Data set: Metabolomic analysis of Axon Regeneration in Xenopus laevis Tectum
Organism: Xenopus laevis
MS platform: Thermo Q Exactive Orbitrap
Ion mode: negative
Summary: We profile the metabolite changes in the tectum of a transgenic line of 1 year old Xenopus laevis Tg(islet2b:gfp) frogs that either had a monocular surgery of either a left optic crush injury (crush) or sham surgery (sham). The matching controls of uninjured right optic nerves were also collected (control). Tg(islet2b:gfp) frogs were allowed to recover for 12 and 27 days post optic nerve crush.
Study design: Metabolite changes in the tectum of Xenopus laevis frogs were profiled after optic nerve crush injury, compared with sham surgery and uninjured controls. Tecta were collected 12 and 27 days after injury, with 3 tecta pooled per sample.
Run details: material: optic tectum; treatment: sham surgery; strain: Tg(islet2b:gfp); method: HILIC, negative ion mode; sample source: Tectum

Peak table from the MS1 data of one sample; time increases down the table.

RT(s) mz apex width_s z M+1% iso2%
314 172.0915 1.8e4 8 - - -
314 136.9089 1.7e4 5 - - -
314 225.7956 1.6e4 4 1 10 -
314 157.8703 1.6e4 5 - - -
314 282.0380 1.5e4 15 - - -
314 254.1247 1.2e4 6 - - -
314 184.8860 9.7e3 3 - - -
314 159.8687 8.5e3 6 - - -
314 172.0927 8.3e3 5 - - -
314 264.1357 7.8e3 18 - - -
314 286.8539 6.3e3 6 - - -
314 274.8902 5.6e3 8 - - -
314 256.0595 5.5e3 9 - - -
314 266.0885 5.5e3 12 - - -
314 120.9278 4.3e3 5 - - -
314 276.0178 4.2e3 5 - - -
314 299.9734 4.0e3 8 - - -
314 265.9891 3.5e3 12 - - -
314 214.0485 3.3e3 6 - - -
314 332.1234 3.2e3 5 - - -
314 287.1517 3.2e3 5 - - -
314 146.0450 3.1e3 4 - - -
314 322.1123 3.0e3 4 - - -
315 212.9207 1.7e4 7 - - -
315 202.8918 9.2e3 8 - - -
315 196.9466 8.5e3 7 - - -
315 192.0509 6.4e3 8 - - -
318 105.0182 2.4e4 4 - - -
318 102.9557 1.3e4 5 - - -
318 137.0082 5.8e3 8 - - -
322 82.9707 4.2e4 8 - - -
322 180.8992 3.2e4 6 - - -
324 155.8733 4.8e4 5 - - -
324 225.0614 4.2e4 6 1 8 -
324 190.9279 3.3e4 7 - - -
324 180.8990 3.3e4 4 - - -
324 381.1604 2.4e4 8 1 20 35
324 179.0555 1.8e4 8 - - -
324 256.0496 1.6e4 8 - - -
324 138.8592 1.6e4 8 - - -
324 157.8716 1.5e4 5 - - -
324 223.7984 1.3e4 7 - - -
324 293.0494 1.0e4 8 - - -
324 110.8979 1.0e4 6 - - -
324 173.0844 9.4e3 5 - - -
324 225.7955 7.5e3 13 - - -
324 135.9700 6.1e3 6 - - -
324 186.9176 4.8e3 7 - - -
324 258.0467 4.7e3 7 - - -
324 184.8859 3.9e3 6 - - -
324 269.0881 3.8e3 8 - - -
324 264.8612 3.5e3 4 - - -
324 305.9635 3.2e3 7 - - -
324 263.0178 3.1e3 10 - - -
324 105.9593 3.1e3 6 - - -
325 164.8354 3.2e4 4 - - -
325 212.9206 1.8e4 6 - - -
325 202.8917 8.8e3 7 - - -
325 126.8800 6.9e3 5 - - -
325 280.9086 5.6e3 6 - - -
325 296.8825 5.2e3 10 - - -
325 174.8643 4.0e3 7 - - -
325 264.9346 3.6e3 8 - - -
325 161.8416 3.5e3 4 - - -
331 215.0325 2.8e4 13 - - -
331 164.8354 2.8e4 4 - - -
331 136.8610 1.7e4 3 - - -
331 221.0527 1.1e4 10 - - -
331 217.0296 9.0e3 12 - - -
331 212.9206 8.1e3 5 - - -
331 186.9176 6.6e3 3 - - -
331 264.9347 6.4e3 4 - - -
331 89.0232 5.5e3 4 - - -
331 245.0434 4.9e3 4 - - -
331 280.9087 4.7e3 15 - - -
331 223.0498 4.0e3 12 - - -
331 129.9748 3.0e3 5 - - -
333 102.9557 2.7e4 4 - - -
333 180.9725 2.1e4 4 - - -
333 92.0058 2.0e4 4 - - -
333 196.9466 1.6e4 3 - - -
333 93.0067 8.1e3 4 - - -
333 137.0082 6.0e3 12 - - -
333 92.9268 5.9e3 5 - - -
333 170.9435 5.9e3 4 - - -
333 94.9239 4.4e3 6 - - -
333 254.9059 4.1e3 5 - - -
333 270.8799 3.6e3 5 - - -
335 82.9529 4.2e3 4 - - -
337 128.9586 5.9e4 4 - - -
337 130.9567 5.4e3 13 - - -
337 120.9267 5.2e3 9 - - -
337 255.0723 4.1e3 9 - - -
337 212.9206 3.5e3 6 - - -
338 102.9557 1.8e4 3 - - -
338 82.9707 1.3e4 5 - - -
338 92.0058 1.0e4 5 - - -
338 92.9268 4.5e3 6 - - -
341 180.9725 6.2e4 4 - - -
341 248.9605 3.1e4 4 1 4 -
341 264.9347 1.5e4 7 - - -
341 170.9435 1.4e4 4 - - -
341 231.0816 1.3e4 4 - - -
341 102.9556 1.3e4 3 - - -
341 238.9316 1.0e4 7 - - -
341 316.9482 1.0e4 4 - - -
341 332.9223 9.5e3 4 - - -
341 127.0003 9.4e3 7 - - -
341 254.9058 6.8e3 7 - - -
341 179.0555 5.7e3 4 - - -
341 258.9161 5.2e3 14 - - -
341 322.8934 4.8e3 5 - - -
341 172.9406 4.7e3 10 - - -
341 185.0757 4.5e3 10 - - -
341 306.9195 4.4e3 5 - - -
341 384.9358 4.4e3 5 - - -
341 262.9764 3.7e3 7 - - -
341 230.8998 3.2e3 10 - - -
341 240.9288 3.0e3 14 - - -
344 80.9736 1.5e4 4 - - -
347 128.9586 1.9e4 5 - - -
347 215.0325 4.1e3 6 - - -
353 102.9557 1.6e4 4 - - -
353 158.9903 4.1e3 6 - - -
354 180.9725 6.5e4 3 - - -
354 128.9586 6.3e4 3 - - -
354 172.0873 3.9e4 3 - - -
354 248.9606 2.8e4 4 - - -
354 196.9466 2.3e4 3 - - -
354 264.9348 1.8e4 3 - - -
354 170.9436 1.6e4 3 - - -
354 316.9482 1.1e4 4 - - -
354 332.9223 9.7e3 3 - - -
354 254.9058 9.0e3 5 - - -
354 225.0615 9.0e3 3 - - -
354 238.9317 8.7e3 5 - - -
354 134.8639 8.3e3 3 - - -
354 127.0003 7.9e3 4 - - -
354 215.0326 7.6e3 4 - - -
354 190.9280 7.4e3 3 - - -
354 218.0933 6.1e3 6 - - -
354 322.8934 6.0e3 5 - - -
354 306.9195 5.7e3 5 - - -
354 162.8383 5.4e3 7 - - -
354 186.9177 5.2e3 4 - - -
354 280.9087 5.1e3 8 - - -
354 174.9554 5.1e3 7 - - -
354 113.9879 5.0e3 3 - - -
354 384.9359 4.8e3 5 - - -
354 137.0082 4.4e3 6 - - -
354 400.9099 3.1e3 4 - - -
360 80.9736 2.2e4 4 - - -
360 128.9586 1.6e4 5 - - -
360 102.9557 1.2e4 4 - - -
360 105.0182 7.8e3 3 - - -
360 92.0058 6.2e3 5 - - -
369 180.9725 4.8e4 4 - - -
369 128.9586 2.9e4 4 - - -
369 248.9606 2.5e4 4 - - -
369 132.8669 2.3e4 4 - - -
369 162.8383 1.7e4 4 - - -
369 170.9436 1.2e4 4 - - -
369 264.9347 1.0e4 5 - - -
369 190.9279 8.1e3 8 - - -
369 127.0002 7.3e3 6 - - -
369 332.9224 5.8e3 10 - - -
369 137.0082 5.5e3 16 - - -
369 254.9058 4.0e3 10 - - -
369 231.0816 3.9e3 16 - - -
369 189.9311 3.8e3 10 - - -
369 262.9764 3.1e3 9 - - -
372 105.0182 9.7e3 6 - - -
372 82.9706 9.1e3 4 - - -
372 92.0058 7.8e3 6 - - -
372 130.0611 4.7e3 8 - - -
372 158.9902 3.8e3 4 - - -
372 92.9268 3.2e3 7 - - -
374 102.9556 1.6e4 6 - - -
374 208.0643 1.4e4 5 - - -
374 196.0722 9.8e3 6 - - -
374 215.0325 8.5e3 15 - - -
374 218.0933 6.3e3 6 - - -
374 104.9527 4.9e3 5 - - -
374 89.0232 4.6e3 12 - - -
374 157.0111 3.0e3 10 - - -
375 172.0873 4.9e4 6 1 9 -
375 160.8412 2.8e4 7 - - -
375 162.8383 2.6e4 7 - - -
375 132.8669 1.7e4 5 - - -
375 170.9435 1.0e4 7 - - -
375 316.9482 9.0e3 9 - - -
375 238.9316 8.0e3 12 - - -
375 196.9466 7.6e3 9 - - -
375 164.8354 7.6e3 8 - - -
375 170.8701 6.6e3 7 - - -
375 225.0614 5.9e3 10 - - -
375 180.8990 5.6e3 7 - - -
375 221.0527 5.1e3 4 - - -
375 113.9878 5.0e3 5 - - -
375 198.0492 5.0e3 8 - - -
